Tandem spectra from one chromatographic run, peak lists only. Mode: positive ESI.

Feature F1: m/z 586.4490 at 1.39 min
strong (>30%): 400.3433 485.3470 496.3405 502.3716 542.4249
medium (5-30%): 133.0864 165.0934 177.1136 184.0713 247.2082 291.2326 335.2590 359.2069 361.2619 361.2831 371.2257 502.2765 502.3093 525.4023 542.3383 569.4017
weak (<5%): 371.1999 415.2529 485.2900 502.2347 502.3307 542.3652 542.3834

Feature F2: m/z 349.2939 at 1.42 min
strong (>30%): 149.0239
medium (5-30%): 251.1885 267.1644 285.1788 303.1810 308.1959
weak (<5%): 56.9714 59.0647 67.0609 71.0649 113.0592 121.0308 123.1223 133.0698 149.0605 151.0773 153.0855 177.0603 179.0775 221.1174 221.1468 221.1575 251.0568 251.1714 251.2065

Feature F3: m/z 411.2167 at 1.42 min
strong (>30%): 59.0634 149.0241 185.0789 239.1514 285.1732 303.1828 329.1581 349.2714 403.2172 403.3938
medium (5-30%): 129.0169 135.0899 147.0802 149.0947 157.0135 221.1162 251.1791 259.1548 263.1180 345.2305 349.0023 349.1772 349.2196 349.2353 394.3243 403.1774 403.2621 403.4153

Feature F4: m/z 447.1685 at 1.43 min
strong (>30%): 285.1737 411.2097 419.1871 419.2820 447.1703
medium (5-30%): 59.0642 133.0916 149.0241 177.1153 185.0826 223.0528 259.0175 286.1819 303.1838 327.1838 327.2018 349.1669 349.2484 349.2765 403.2286 403.3003 403.3358 403.3799 403.4046 411.3433 419.2368 419.3155 419.3386

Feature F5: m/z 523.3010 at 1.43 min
strong (>30%): 419.1807 447.1711 523.3075
medium (5-30%): 184.0744 273.1815 285.1740 303.1865 307.1495 327.2134 335.0480 349.2805 403.4134 411.2064 411.2381 411.2694 411.3843 419.2407 419.2685 419.2915 419.3243 447.2365 447.2961 471.2324 471.2746 471.3194 471.3571 506.1959
weak (<5%): 415.2231

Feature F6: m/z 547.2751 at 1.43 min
strong (>30%): 447.1720 523.3058 530.3743 547.2758
medium (5-30%): 59.0625 119.0847 133.0851 165.0899 177.1144 184.0728 273.1793 285.1706 291.2351 292.2357 303.1854 403.2324 404.2276 404.2495 419.1855 419.2884 447.2091 447.2950 471.2633 471.3564 523.2546 523.3782
weak (<5%): 471.2430 471.2863

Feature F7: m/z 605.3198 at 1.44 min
strong (>30%): 547.3994 551.3540 605.3212
medium (5-30%): 59.0632 273.1791 301.1400 523.3096 523.3599 530.3765 547.2806
weak (<5%): 184.0791 248.2143 291.2392 336.2615 403.2355 403.4059 404.2327 419.1860 419.2863 445.1646 447.1786 447.3127 471.2781 523.2509 545.3206 549.5922 551.2910 551.4345

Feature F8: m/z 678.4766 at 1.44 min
strong (>30%): 551.3493 605.3189 605.4221 678.4747
medium (5-30%): 133.0866 523.3129 530.3774 547.2808 547.4033 661.4452
weak (<5%): 165.0914 177.1121 247.2065 273.1834 291.2289 301.1437 335.2516 419.1877 447.2523 523.3753 535.3173 545.2979 545.3262 551.2739 588.4084 617.4232 661.4728 676.3658

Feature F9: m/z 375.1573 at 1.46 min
strong (>30%): 142.0779 157.1003 173.0557 225.0864 273.1792 286.1784 304.1881 369.2081 375.1552
medium (5-30%): 133.0706 159.1150 199.0668 279.0857 303.1891 337.2056 337.2492 337.2730 338.2237 352.2314 352.2572 355.1040 355.1252 355.2261 355.2722 355.2930 358.2603 369.2583 369.2934

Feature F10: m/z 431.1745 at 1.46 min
strong (>30%): 431.1751
medium (5-30%): 157.1012 173.0563 223.0508 225.0867 239.1494 243.0190 273.1790 279.1156 304.1913 346.1961 347.2299 350.1714 369.2039 369.2381 375.1175 375.1928 375.2547 393.3182 410.3427
weak (<5%): 147.1190 286.1732 319.0421 369.1313 375.1530 410.2576 410.2802 410.3646

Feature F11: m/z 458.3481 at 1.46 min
strong (>30%): 315.1801 431.1686 441.3208 458.3475
medium (5-30%): 121.0653 133.0856 165.0903 209.1159 223.0500 243.0182 291.2349 304.1923 335.1742 375.1129 393.3177 410.3532 431.2571
weak (<5%): 89.0603 119.0878 271.2055 273.1771 369.2086 375.1507 375.1678 410.3348 431.2789 431.3496 441.2212

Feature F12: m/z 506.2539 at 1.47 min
strong (>30%): 315.1793 431.1724 441.3190 458.3452 489.2253
medium (5-30%): 105.0696 119.0500 121.0634 165.0914 223.0558 247.2043 249.1129 291.2254 369.1696 375.1074 383.1425 393.3258 410.3503 431.2863 441.2333 506.2467
weak (<5%): 209.1162 304.1866 365.2728 375.1573 389.1548 410.2510 423.3065

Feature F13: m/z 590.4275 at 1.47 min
strong (>30%): 556.4393 590.4231
medium (5-30%): 133.0852 291.2318 301.1399 371.2249 573.3984 579.2945 579.3694
weak (<5%): 89.0611 121.0641 147.0801 165.0895 177.1123 209.1161 221.1367 247.2045 273.2201 283.1720 335.2584 431.1707 441.3188 447.2602 458.3445 489.2291 506.2483 539.4104 562.2868

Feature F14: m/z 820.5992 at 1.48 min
strong (>30%): 600.4683 634.4483 665.4221 820.5952
medium (5-30%): 415.2550 590.4217 617.4377
weak (<5%): 133.0852 177.1119 189.1264 265.1552 283.1796 291.2370 327.2024 335.2723 556.4259 556.4449 573.4066 583.4399 593.3315 600.3506 617.4105 634.3688 635.3682 635.3910 635.4243 665.2953 803.5729

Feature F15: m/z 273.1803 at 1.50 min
strong (>30%): 149.0251 273.1799
medium (5-30%): 133.0668 189.1272 256.2263 256.2818
weak (<5%): 55.0545 57.0731 59.0645 69.0737 71.0900 88.0415 115.0728 119.0885 121.0995 129.0683 130.0610 143.0663 149.0455 156.0921 157.0892 157.1015 159.1150 174.1187 199.1318 205.0952 205.1265 255.1645

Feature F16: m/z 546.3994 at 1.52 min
strong (>30%): 184.0727 522.3534 529.3736 546.3975
medium (5-30%): 133.0862 291.2303 403.2356
weak (<5%): 89.0608 121.0652 125.0001 147.0799 165.0899 177.1108 189.1258 209.1182 221.1391 247.2042 271.1551 314.3426 317.1273 335.2585 339.2827 397.2932 414.3176 449.1364 489.2223 489.2663 504.3377

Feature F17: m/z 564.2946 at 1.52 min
strong (>30%): 119.0853 522.3535 529.3747 546.3985 547.2673 564.2911
medium (5-30%): 133.0653 184.0729 247.2057 279.1189 291.2304 403.2296 413.1992
weak (<5%): 129.0548 133.0825 165.0906 177.1120 209.1170 251.1429 314.3458 335.2578 397.3004 414.2799 414.3188 427.1768 489.2237 489.3624 528.3394

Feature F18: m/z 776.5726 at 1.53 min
strong (>30%): 732.5471 776.5754
medium (5-30%): 546.3998 547.2814 547.3286
weak (<5%): 133.0858 177.1118 522.3564 529.3713 564.2943 591.3561 591.3794 715.5165

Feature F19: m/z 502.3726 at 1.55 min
strong (>30%): 184.0740 496.3419
medium (5-30%): 478.3268 485.3488 502.3747
weak (<5%): 88.1134 121.0641 125.0003 133.0860 165.0908 177.1108 291.2318 313.2752 359.2097 419.2588

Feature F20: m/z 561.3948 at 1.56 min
strong (>30%): 459.2498 518.3248 561.3979
medium (5-30%): 59.0628 475.2180 485.3509 496.3421 502.3727 518.3759 534.2953 534.3453 534.4146
weak (<5%): 283.2230 291.2368 313.2738 359.2036 381.2952 415.2112 441.3094 459.2879 478.3384 483.3669 501.3213 502.3173 516.6811 517.2092 544.3701 559.5958

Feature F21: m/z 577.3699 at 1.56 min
strong (>30%): 518.3201 561.3972 577.3702
medium (5-30%): 459.2486 496.3440 518.3761 534.2974 534.3561 534.4108 561.3008
weak (<5%): 283.2253 313.2743 359.1988 381.3086 478.3368 485.3489 502.3254 502.3663 502.3849 517.2339 518.4214 534.3318 544.3779

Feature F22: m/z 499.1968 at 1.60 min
strong (>30%): 283.1755 468.3905 499.2004
medium (5-30%): 177.1129 451.3621 457.1515
weak (<5%): 59.0630 133.0867 184.0731 195.1243 239.1512 250.9821 282.2894 346.2745 444.3647 466.9010 481.3360

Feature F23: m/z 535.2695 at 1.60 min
strong (>30%): 327.2021 512.4142 533.3425 535.2708
medium (5-30%): 59.0633 495.3854
weak (<5%): 177.1131 283.1771 468.3857 476.2271 477.2136 499.1991 499.3575 512.3408 533.2614 533.2890 533.4253

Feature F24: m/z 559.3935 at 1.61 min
strong (>30%): 512.4151 533.3461 535.2699
medium (5-30%): 59.0638 327.2015 495.3856 535.3348 535.4111
weak (<5%): 88.1168 133.0864 134.0901 177.1130 239.1524 283.1731 291.1650 373.2250 373.2442 374.2371 435.1725 444.3444 468.4084 495.4241 499.2038 533.2783 535.3693 535.3812 535.4391 542.4277

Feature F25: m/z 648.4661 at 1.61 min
strong (>30%): 327.2014 512.4144 533.3431 535.2725 559.4462 648.4681
medium (5-30%): 133.0847 373.2374 468.3809 495.4025 499.1919 533.2872 535.3418 535.4151 559.3041 559.3648 559.3988 631.4367
weak (<5%): 177.1093 279.1553 283.1697 335.1298 374.2501 495.3782 542.4086 542.4457 559.2333 559.3293

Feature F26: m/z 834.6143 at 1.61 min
strong (>30%): 790.5889 834.6154
medium (5-30%): 512.4153 591.3599 635.3846 648.4700
weak (<5%): 133.0866 177.1125 221.1370 327.2020 533.3469 535.2786 559.3970 559.4472 773.5623

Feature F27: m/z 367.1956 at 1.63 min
strong (>30%): 367.1941
medium (5-30%): 88.1135 89.1166 199.1702 337.2156
weak (<5%): 56.9678 59.0652 133.0679 197.0399 199.1940 209.0486 219.2038 255.0882 267.0901 269.2468 273.2082 279.0943 287.2240 304.2405 304.2979 320.2921 320.3049 322.3115 337.1035 337.1300 337.1852 337.2719 337.2999

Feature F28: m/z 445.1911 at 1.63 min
strong (>30%): 239.1494 407.3334 424.3657 445.1877
medium (5-30%): 133.0871 177.1120 367.1945 389.1298
weak (<5%): 59.0629 151.0959 155.0146 195.1229 223.0517 243.1805 257.0302 279.1070 297.1239 322.3163 333.0707 335.1804 337.2173 367.2491 407.2576 424.2738

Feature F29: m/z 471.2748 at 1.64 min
strong (>30%): 119.0855 239.1492 313.2734 407.3369 424.3599 445.1967 445.2913 454.1745 454.2950 471.2769
medium (5-30%): 59.0636 135.0799 177.1118 223.0524 279.1176 281.1291 282.2745 284.1752 285.1827 295.1141 367.1969 389.1331 415.2198 436.2768 436.3050 445.1236 445.3722 454.3719

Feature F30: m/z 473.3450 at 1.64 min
strong (>30%): 473.3441
medium (5-30%): 59.0632 239.1483 313.2727 407.3359 424.3610 445.1895 445.2888 454.2946
weak (<5%): 119.0855 135.0800 282.2761 285.1889 351.2239 367.1928 389.1330 413.2687 415.2122 436.2725 445.3731 454.1439 454.1824 471.1906 471.2563 471.2846 471.3133 471.3761 471.4080

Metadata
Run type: pooled QC
Method: QTOF positive mode
Title: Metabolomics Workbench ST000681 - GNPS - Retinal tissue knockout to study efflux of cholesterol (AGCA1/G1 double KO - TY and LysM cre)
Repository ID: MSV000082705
